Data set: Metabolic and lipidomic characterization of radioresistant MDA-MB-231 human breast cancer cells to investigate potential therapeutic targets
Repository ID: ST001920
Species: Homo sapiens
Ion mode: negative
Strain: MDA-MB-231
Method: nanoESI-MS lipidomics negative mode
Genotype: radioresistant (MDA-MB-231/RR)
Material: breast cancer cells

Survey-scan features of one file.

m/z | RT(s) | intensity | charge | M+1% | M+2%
537.0 | 80 | 1.5e4 | - | - | -
564.5 | 80 | 1.3e4 | - | - | -
566.0 | 80 | 8.3e3 | - | - | -
582.8 | 80 | 7.9e3 | - | - | -
788.6 | 80 | 1.2e4 | - | - | -
787.4 | 80 | 9.9e3 | - | - | -
610.2 | 80 | 7.0e3 | - | - | -
808.3 | 81 | 7.1e3 | - | - | -
537.1 | 81 | 1.2e4 | - | - | -
787.3 | 81 | 8.9e3 | - | - | -
789.5 | 81 | 7.5e3 | - | - | -
564.0 | 81 | 1.3e4 | - | - | -
535.1 | 81 | 1.0e4 | - | - | -
747.6 | 81 | 7.4e3 | - | - | -
586.8 | 81 | 1.0e4 | - | - | -
562.4 | 81 | 1.6e4 | - | - | -
561.2 | 82 | 7.8e3 | - | - | -
616.1 | 82 | 7.5e3 | - | - | -
585.1 | 82 | 1.7e4 | - | - | -
785.3 | 82 | 7.9e3 | - | - | -
608.9 | 82 | 7.6e3 | - | - | -
558.9 | 82 | 8.2e3 | - | - | -
535.4 | 82 | 8.6e3 | - | - | -
759.9 | 82 | 7.0e3 | - | - | -
564.1 | 82 | 1.4e4 | - | - | -
808.0 | 82 | 8.3e3 | - | - | -
585.2 | 83 | 1.4e4 | - | - | -
611.1 | 83 | 7.2e3 | - | - | -
537.3 | 83 | 1.2e4 | - | - | -
561.2 | 83 | 7.0e3 | - | - | -
885.6 | 83 | 1.0e4 | - | - | -
584.9 | 83 | 1.5e4 | - | - | -
561.9 | 83 | 8.4e3 | - | - | -
537.0 | 83 | 1.3e4 | - | - | -
760.1 | 83 | 8.7e3 | - | - | -
594.3 | 84 | 9.4e3 | - | - | -
608.3 | 84 | 7.3e3 | 1 | 63 | -
787.6 | 84 | 7.6e3 | - | - | -
788.6 | 84 | 1.1e4 | - | - | -
587.2 | 84 | 8.2e3 | 1 | 55 | -
